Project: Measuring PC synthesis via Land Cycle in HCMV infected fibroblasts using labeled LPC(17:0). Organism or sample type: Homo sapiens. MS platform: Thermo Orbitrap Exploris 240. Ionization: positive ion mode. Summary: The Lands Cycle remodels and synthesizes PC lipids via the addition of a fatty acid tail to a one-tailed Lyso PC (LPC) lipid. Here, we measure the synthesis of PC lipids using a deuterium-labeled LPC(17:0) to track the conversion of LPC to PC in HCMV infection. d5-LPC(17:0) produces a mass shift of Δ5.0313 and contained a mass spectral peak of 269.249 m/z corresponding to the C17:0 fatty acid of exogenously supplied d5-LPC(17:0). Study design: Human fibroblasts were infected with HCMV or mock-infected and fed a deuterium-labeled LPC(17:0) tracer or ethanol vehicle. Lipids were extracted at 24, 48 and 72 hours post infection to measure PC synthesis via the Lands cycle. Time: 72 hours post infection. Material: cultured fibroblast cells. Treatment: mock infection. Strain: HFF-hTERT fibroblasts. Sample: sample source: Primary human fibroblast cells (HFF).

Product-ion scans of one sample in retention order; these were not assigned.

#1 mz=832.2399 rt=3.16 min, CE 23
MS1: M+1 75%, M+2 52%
149.0446 12%; 221.0838 13%; 226.9488 7%; 228.9631 10%; 239.0948 25%; 281.0502 11%; 299.0618 32%; 344.2420 8%; 355.0699 100%; 359.0294 10%; 415.0378 9%; 429.0876 17%; 468.2794 7%

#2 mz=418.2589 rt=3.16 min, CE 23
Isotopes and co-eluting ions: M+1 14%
118.9787 89%; 127.8255 78%; 127.9005 86%; 171.2007 86%; 182.7872 79%; 228.9703 100%; 245.1155 81%; 256.0629 93%; 329.7813 90%; 379.3139 86%

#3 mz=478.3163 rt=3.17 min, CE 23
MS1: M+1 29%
104.0229 54%; 173.9331 61%; 228.9691 100%; 308.2756 53%; 324.0260 64%; 365.0443 56%

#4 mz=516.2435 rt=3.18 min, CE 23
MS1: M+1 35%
254.0241 1%; 273.1896 1%; 454.3912 1%; 485.1919 1%; 516.2428 100%

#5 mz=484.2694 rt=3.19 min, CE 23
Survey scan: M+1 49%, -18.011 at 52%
80.9479 40%; 96.9242 41%; 112.0872 48%; 262.7685 40%; 436.6963 43%; 484.2755 100%

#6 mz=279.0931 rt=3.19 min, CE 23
97.9145 5%; 127.1129 5%; 161.9742 5%; 171.2137 6%; 183.8028 6%; 279.0930 100%

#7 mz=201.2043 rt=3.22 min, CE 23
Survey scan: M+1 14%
172.9951 2%; 201.2044 100%

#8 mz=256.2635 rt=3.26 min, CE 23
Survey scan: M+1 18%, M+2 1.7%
256.2633 100%

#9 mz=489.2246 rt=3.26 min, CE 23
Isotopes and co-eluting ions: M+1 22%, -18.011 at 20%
60.0468 6%; 337.9942 7%; 342.4079 6%; 489.2256 100%

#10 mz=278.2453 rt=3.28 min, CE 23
51.9112 73%; 72.0975 69%; 80.9477 100%; 145.9710 83%; 147.9468 75%; 272.1706 73%

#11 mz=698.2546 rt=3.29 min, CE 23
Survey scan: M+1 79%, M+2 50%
80.9480 100%; 92.0113 79%; 92.9920 72%; 135.9037 68%; 137.9837 63%; 221.0854 80%; 228.9724 72%; 248.7479 91%; 270.8891 70%; 295.1031 97%; 295.7253 70%; 309.2409 75%; 499.8574 74%

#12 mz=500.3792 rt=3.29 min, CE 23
202.0896 100%; 228.9709 66%; 359.2579 67%

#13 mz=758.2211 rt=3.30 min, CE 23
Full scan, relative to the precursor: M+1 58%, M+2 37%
149.0451 11%; 221.0852 20%; 225.0430 9%; 239.0960 15%; 281.0509 53%; 295.1038 10%; 299.0616 100%; 341.0182 16%; 355.0709 28%; 359.0294 38%; 415.0378 38%; 429.0886 56%; 503.1085 56%; 758.2244 9%

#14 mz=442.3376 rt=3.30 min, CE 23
52.9731 92%; 54.0610 100%; 79.8868 84%; 133.0224 91%; 145.0037 94%; 442.3369 88%

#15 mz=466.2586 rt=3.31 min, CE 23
57.0753 92%; 136.8506 99%; 171.8338 94%; 336.1564 100%

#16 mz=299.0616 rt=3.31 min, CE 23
56.9260 27%; 63.8867 27%; 101.0962 42%; 114.9252 29%; 199.0733 100%; 202.0894 56%; 211.2646 29%; 225.1274 51%; 228.9712 45%; 256.0942 36%; 278.1297 28%; 299.0622 52%

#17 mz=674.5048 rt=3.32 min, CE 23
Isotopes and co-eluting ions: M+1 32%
74.0632 93%; 76.0140 87%; 117.0909 96%; 155.8308 91%; 321.1226 99%; 652.6147 100%

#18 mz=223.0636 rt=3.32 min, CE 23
52.0466 9%; 187.0058 9%; 209.8225 9%; 220.1351 10%; 223.0639 100%

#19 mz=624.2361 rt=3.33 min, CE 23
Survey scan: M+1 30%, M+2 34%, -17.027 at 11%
126.0012 84%; 134.8570 82%; 172.1417 76%; 180.2282 72%; 228.9656 100%; 231.1718 82%; 268.2302 73%; 328.3195 79%; 335.0186 85%; 451.3467 82%

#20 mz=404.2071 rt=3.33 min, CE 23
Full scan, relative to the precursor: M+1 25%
75.9058 47%; 96.0693 66%; 103.9209 41%; 196.9568 47%; 201.9258 44%; 202.0895 100%; 228.9601 43%; 228.9724 49%; 292.1320 54%; 314.8393 49%; 333.2212 53%

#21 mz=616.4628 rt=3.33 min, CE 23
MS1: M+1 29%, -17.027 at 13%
91.9796 96%; 173.0865 100%; 286.2809 96%; 529.1701 98%; 587.0319 92%

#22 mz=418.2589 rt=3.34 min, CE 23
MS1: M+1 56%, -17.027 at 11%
97.9450 84%; 145.9515 80%; 211.8889 94%; 279.2571 100%; 373.3204 82%

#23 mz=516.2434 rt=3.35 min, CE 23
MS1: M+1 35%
56.0002 1%; 199.2215 1%; 221.2424 1%; 267.9594 1%; 341.7805 1%; 516.2428 100%

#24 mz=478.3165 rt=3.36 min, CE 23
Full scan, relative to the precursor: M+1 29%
70.9405 65%; 130.8439 65%; 228.9638 100%; 403.9519 61%

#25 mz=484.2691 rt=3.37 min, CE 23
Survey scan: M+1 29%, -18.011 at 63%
69.8906 13%; 130.1001 13%; 202.0776 100%; 228.9702 23%; 379.4630 12%; 380.9727 14%; 393.9639 14%; 484.2751 85%

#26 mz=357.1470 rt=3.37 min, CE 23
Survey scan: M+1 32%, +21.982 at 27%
92.9146 7%; 138.1521 8%; 202.0778 43%; 209.9673 7%; 220.9538 7%; 236.0268 7%; 357.1476 100%

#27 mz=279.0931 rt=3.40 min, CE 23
89.8688 6%; 202.0778 27%; 279.0931 100%

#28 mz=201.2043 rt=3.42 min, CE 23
46.9506 3%; 55.9854 3%; 71.0091 3%; 76.0927 3%; 117.0392 3%; 138.8519 3%; 201.2044 100%

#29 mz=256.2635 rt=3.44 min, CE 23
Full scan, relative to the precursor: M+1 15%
256.2632 100%

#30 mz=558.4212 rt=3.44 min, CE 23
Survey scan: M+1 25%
146.0522 57%; 172.8963 45%; 177.0467 50%; 202.0893 100%; 301.3619 54%; 390.3791 52%; 546.8789 59%

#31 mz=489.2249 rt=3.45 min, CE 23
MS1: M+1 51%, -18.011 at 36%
110.0518 5%; 187.8236 6%; 228.9710 7%; 246.1072 6%; 289.3076 6%; 299.0121 6%; 489.2249 100%

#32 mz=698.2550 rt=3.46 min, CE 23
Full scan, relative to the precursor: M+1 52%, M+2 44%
80.9478 67%; 98.8574 62%; 106.9257 60%; 167.1069 62%; 202.0895 100%; 238.1357 63%; 369.1216 67%; 442.9343 64%; 630.7128 56%; 640.0584 61%

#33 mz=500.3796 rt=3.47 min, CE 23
342.3701 84%; 403.5818 100%

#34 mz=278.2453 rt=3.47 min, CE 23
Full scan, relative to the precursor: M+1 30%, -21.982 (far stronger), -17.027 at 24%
66.9661 46%; 159.8065 49%; 171.0453 53%; 245.1295 46%; 275.7324 48%; 278.2467 100%

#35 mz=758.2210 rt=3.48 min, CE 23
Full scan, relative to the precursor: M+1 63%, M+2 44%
80.9480 8%; 149.0447 11%; 202.0896 9%; 221.0851 27%; 225.0432 14%; 239.0952 17%; 281.0507 49%; 299.0614 100%; 341.0181 13%; 355.0703 48%; 359.0283 36%; 415.0362 50%; 429.0884 72%; 503.1068 63%

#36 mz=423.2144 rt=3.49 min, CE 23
51.1354 6%; 51.6848 7%; 58.7554 5%; 62.4666 6%; 64.7576 5%; 68.5240 6%; 72.2076 7%; 110.6938 6%; 142.2138 6%; 143.7073 6%; 204.4334 6%; 224.7743 8%; 423.2135 100%

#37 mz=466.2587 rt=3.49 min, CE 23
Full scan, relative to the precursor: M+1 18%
56.9650 83%; 61.0211 99%; 85.9834 88%; 88.9782 89%; 103.9669 99%; 181.8990 100%; 210.2172 98%; 228.9722 90%; 431.8704 87%

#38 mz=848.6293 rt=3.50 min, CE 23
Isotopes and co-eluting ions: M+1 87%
94.9476 65%; 117.0910 100%; 190.0656 62%; 246.0720 62%; 258.0436 62%; 288.8565 59%; 299.0371 71%; 484.5381 61%

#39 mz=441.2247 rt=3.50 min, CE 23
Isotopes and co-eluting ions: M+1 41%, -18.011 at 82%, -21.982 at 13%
51.0014 3%; 56.0760 3%; 110.1294 4%; 118.8412 4%; 138.1218 3%; 202.0895 7%; 228.9637 6%; 263.7843 3%; 366.2984 3%; 441.2242 100%

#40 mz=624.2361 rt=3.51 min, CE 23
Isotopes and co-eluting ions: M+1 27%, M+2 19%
69.9181 46%; 170.8359 48%; 202.0894 100%; 555.8474 47%

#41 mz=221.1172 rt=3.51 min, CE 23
90.9767 11%; 132.0717 3%; 146.9184 3%; 182.2267 4%; 210.1753 4%; 221.1172 100%

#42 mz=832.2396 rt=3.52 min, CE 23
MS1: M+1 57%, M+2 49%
96.9224 11%; 221.0853 12%; 239.0953 12%; 247.0405 9%; 281.0506 13%; 299.0617 28%; 355.0695 100%; 359.0274 10%; 415.0358 14%; 429.0893 13%

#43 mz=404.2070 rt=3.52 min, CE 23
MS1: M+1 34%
108.9558 85%; 110.0881 93%; 129.0811 98%; 169.9393 85%; 186.1041 100%; 268.2751 88%; 316.0633 88%; 391.6505 87%

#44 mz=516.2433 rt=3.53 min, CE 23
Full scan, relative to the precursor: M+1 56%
54.9456 2%; 217.0173 2%; 287.9862 2%; 307.2737 2%; 331.0399 2%; 510.7122 2%; 516.2431 100%

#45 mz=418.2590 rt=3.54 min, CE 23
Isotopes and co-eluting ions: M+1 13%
52.9264 66%; 61.0901 67%; 65.9936 72%; 88.9783 98%; 103.9354 100%; 109.9341 67%

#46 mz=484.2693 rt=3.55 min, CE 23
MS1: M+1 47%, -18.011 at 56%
58.9213 24%; 78.1098 23%; 228.9684 35%; 254.2350 27%; 325.1155 23%; 451.1248 32%; 484.2758 100%

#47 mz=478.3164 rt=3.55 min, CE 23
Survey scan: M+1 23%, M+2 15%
132.9359 30%; 202.0660 47%; 225.0768 35%; 228.9622 100%; 247.8894 28%

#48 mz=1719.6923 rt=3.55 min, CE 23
172.6198 64%; 193.4308 65%; 202.0893 100%; 238.7880 81%; 244.5049 71%; 286.5641 69%; 588.4841 65%

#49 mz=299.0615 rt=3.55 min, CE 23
67.0144 24%; 101.0962 28%; 175.8811 20%; 199.0731 100%; 225.1275 21%; 273.1922 21%

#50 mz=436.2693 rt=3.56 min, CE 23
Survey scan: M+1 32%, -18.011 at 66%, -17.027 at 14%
121.8781 49%; 134.0477 54%; 193.1243 55%; 202.0895 100%; 228.9695 60%; 379.3218 53%

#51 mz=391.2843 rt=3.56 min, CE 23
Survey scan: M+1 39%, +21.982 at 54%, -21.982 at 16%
53.4405 88%; 63.8656 90%; 66.2090 100%; 70.0652 91%; 86.1661 87%; 109.1209 95%; 120.5323 85%

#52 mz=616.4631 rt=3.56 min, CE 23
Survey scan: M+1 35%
87.9562 84%; 133.0860 89%; 166.9822 100%; 273.0302 86%; 379.3514 91%

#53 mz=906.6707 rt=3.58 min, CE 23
117.0908 40%; 134.9029 27%; 355.0703 73%; 429.0884 100%; 429.2049 27%; 430.0885 43%; 810.1282 34%

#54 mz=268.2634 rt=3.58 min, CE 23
57.0477 11%; 58.9528 11%; 193.9112 13%; 202.0895 20%; 237.0269 11%; 255.9027 12%; 261.8580 11%; 268.2632 100%

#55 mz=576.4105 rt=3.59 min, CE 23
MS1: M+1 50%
116.9377 58%; 177.1132 58%; 202.0896 100%; 204.8890 57%; 271.8504 50%; 277.2145 63%; 280.3210 52%; 351.9276 52%; 391.4502 68%; 415.0369 56%; 488.6565 50%; 559.1317 74%; 559.3838 100%; 576.4048 87%

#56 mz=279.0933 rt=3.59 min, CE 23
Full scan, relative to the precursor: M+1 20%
53.9995 5%; 63.0944 6%; 80.9481 6%; 220.2182 5%; 272.9491 5%; 279.0933 100%

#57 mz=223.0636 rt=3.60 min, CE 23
63.9297 12%; 88.9724 14%; 103.0416 14%; 223.0637 100%

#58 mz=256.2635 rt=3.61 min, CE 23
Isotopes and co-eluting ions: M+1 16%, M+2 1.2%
256.2632 100%

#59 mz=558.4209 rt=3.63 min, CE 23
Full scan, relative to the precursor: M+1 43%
63.0747 14%; 95.0567 13%; 106.0736 13%; 109.9342 14%; 185.0406 13%; 202.0780 100%; 255.0834 14%; 383.0071 13%; 433.9126 14%; 533.9098 13%

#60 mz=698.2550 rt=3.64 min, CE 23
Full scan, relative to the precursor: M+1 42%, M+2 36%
119.9489 20%; 202.0780 100%; 295.1037 32%; 519.2578 23%

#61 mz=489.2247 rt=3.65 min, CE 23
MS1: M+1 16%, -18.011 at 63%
83.9945 7%; 93.8741 6%; 101.1104 5%; 202.0775 37%; 228.9651 7%; 489.2252 100%

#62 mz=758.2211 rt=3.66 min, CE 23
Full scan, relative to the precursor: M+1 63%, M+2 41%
80.9478 8%; 149.0451 11%; 167.0558 8%; 221.0847 18%; 225.0428 12%; 239.0948 13%; 281.0513 45%; 299.0615 100%; 341.0187 16%; 355.0697 37%; 359.0279 35%; 415.0364 43%; 429.0886 57%; 503.1078 62%

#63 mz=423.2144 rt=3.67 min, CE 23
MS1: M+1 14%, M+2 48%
52.9850 6%; 97.0318 6%; 116.0016 5%; 228.9627 6%; 252.0655 6%; 339.1622 6%; 423.2142 100%

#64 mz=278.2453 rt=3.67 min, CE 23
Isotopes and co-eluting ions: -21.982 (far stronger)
65.9036 52%; 83.0431 45%; 110.1352 44%; 145.9992 43%; 163.0801 45%; 215.2197 48%; 228.9652 56%; 243.2347 46%; 278.2460 100%

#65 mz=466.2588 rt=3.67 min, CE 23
63.9133 81%; 88.9722 73%; 101.0550 73%; 111.8514 66%; 172.1005 78%; 174.8231 67%; 228.9712 100%; 269.1412 80%; 280.2588 85%

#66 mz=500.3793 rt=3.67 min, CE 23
65.9177 74%; 128.0910 74%; 179.8976 68%; 352.3181 82%; 359.2583 100%

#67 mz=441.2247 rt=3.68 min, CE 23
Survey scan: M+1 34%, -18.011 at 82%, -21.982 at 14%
110.0263 3%; 110.0818 3%; 202.9151 3%; 228.9680 4%; 342.3129 4%; 414.9748 3%; 441.2242 100%

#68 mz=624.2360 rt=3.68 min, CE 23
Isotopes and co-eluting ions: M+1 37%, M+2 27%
68.0423 99%; 100.1159 92%; 120.0484 82%; 135.8323 100%; 191.1194 80%; 209.7898 99%; 236.8152 89%; 294.0719 84%; 328.8286 95%; 440.6840 96%

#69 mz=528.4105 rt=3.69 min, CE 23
56.1463 77%; 69.7359 100%; 86.8476 86%; 101.6114 85%; 112.0393 94%; 119.4334 82%; 140.5373 96%; 140.9427 81%; 183.0027 80%

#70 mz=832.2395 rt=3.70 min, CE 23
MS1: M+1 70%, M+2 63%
96.9669 9%; 137.0800 8%; 176.0584 8%; 202.0894 17%; 221.0849 11%; 239.0952 11%; 258.7590 8%; 281.0504 10%; 299.0623 22%; 341.0198 9%; 355.0699 100%; 415.0374 11%; 429.0894 17%; 503.1075 9%

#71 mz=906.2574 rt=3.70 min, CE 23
168.0519 31%; 199.8321 32%; 202.0893 66%; 238.7664 41%; 345.1549 34%; 353.8000 33%; 355.0693 38%; 429.0890 100%; 473.0616 38%; 498.0251 35%; 555.6335 45%; 557.2806 35%; 737.0454 33%; 741.6562 34%

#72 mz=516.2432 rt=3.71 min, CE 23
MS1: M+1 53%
98.0306 2%; 122.9923 3%; 147.0330 2%; 228.9706 3%; 278.9093 2%; 314.1799 3%; 366.4500 3%; 516.2430 100%

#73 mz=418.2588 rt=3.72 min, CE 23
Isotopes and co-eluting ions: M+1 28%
66.3728 85%; 77.6678 85%; 79.6629 86%; 88.6763 88%; 92.5276 87%; 161.0680 95%; 204.6644 94%; 228.9697 100%; 317.5497 81%

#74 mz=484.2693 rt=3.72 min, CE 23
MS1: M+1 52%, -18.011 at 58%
57.9333 27%; 89.9482 33%; 139.9274 32%; 144.9936 35%; 166.7918 37%; 188.9330 34%; 199.9041 34%; 215.7728 30%; 219.0288 30%; 263.7269 36%; 276.9730 32%; 297.9012 40%; 345.2045 30%; 484.2749 100%

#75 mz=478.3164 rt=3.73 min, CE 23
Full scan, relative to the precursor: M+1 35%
56.9633 85%; 77.9906 90%; 88.9782 90%; 189.8362 83%; 211.1280 83%; 228.9593 100%; 310.8462 92%; 473.1155 88%

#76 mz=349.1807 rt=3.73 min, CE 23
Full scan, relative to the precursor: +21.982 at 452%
67.0423 62%; 88.9780 100%; 132.0150 60%; 175.0580 62%; 281.2469 64%; 314.0691 69%; 321.7831 61%

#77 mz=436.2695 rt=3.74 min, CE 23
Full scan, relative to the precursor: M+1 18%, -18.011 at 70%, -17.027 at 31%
53.8952 82%; 64.0190 94%; 184.0672 86%; 229.0890 75%; 230.2403 78%; 234.8717 100%; 262.2993 78%; 272.2634 76%; 293.7883 91%; 314.9728 99%

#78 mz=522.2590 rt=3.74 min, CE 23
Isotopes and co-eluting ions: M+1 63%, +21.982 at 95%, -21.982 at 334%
88.9782 26%; 164.0090 21%; 195.9912 19%; 447.8618 21%; 479.2170 100%; 522.2585 67%

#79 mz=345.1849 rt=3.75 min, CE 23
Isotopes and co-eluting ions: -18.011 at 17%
125.9772 59%; 186.9590 59%; 202.0894 100%; 228.9677 88%

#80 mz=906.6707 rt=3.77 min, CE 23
132.9896 40%; 355.0697 71%; 359.0278 60%; 389.7682 39%; 429.0903 100%; 459.9902 43%; 518.6910 45%; 533.3917 36%; 614.5913 40%

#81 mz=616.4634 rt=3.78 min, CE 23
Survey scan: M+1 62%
70.0167 84%; 84.8789 85%; 95.0036 87%; 205.7756 99%; 387.7511 100%; 484.2046 90%; 517.7071 92%

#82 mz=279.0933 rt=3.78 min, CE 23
64.0110 5%; 193.8506 6%; 279.0930 100%

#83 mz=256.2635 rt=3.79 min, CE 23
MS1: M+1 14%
256.2632 100%

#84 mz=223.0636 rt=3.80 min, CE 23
59.0878 12%; 207.0331 21%; 210.7861 12%; 223.0638 100%

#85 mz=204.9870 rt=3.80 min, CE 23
71.0023 11%; 88.9782 18%; 161.1298 12%; 163.9766 13%; 204.9871 100%

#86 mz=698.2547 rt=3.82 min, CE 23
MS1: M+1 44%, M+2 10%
117.0475 58%; 202.0895 100%; 211.2679 64%; 360.8679 63%; 363.9488 55%; 377.1924 55%; 596.3633 60%; 624.3714 69%

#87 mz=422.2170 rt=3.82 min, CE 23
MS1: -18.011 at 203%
52.4330 94%; 55.8655 100%; 56.0591 92%; 56.0946 92%; 58.2117 87%; 68.7119 91%; 70.1578 99%; 90.4948 93%; 91.4198 82%; 111.3122 92%; 124.5499 93%; 179.5428 84%; 282.2829 89%; 311.7588 85%

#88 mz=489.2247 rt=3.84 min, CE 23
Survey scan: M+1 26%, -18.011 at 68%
66.8923 5%; 76.8749 5%; 228.9699 5%; 278.1022 5%; 333.6915 4%; 342.8254 6%; 356.9588 5%; 489.2248 100%

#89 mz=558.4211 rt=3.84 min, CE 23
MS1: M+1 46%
121.0750 83%; 188.1009 82%; 191.7856 92%; 191.7975 89%; 411.2041 77%; 463.0058 100%; 472.7071 94%

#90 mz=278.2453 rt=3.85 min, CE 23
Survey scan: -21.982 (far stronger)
56.9825 35%; 83.0154 37%; 83.0614 36%; 83.8936 31%; 128.9777 34%; 278.2455 100%

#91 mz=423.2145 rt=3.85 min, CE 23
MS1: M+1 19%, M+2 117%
112.8794 6%; 202.0894 12%; 354.9638 6%; 423.2141 100%
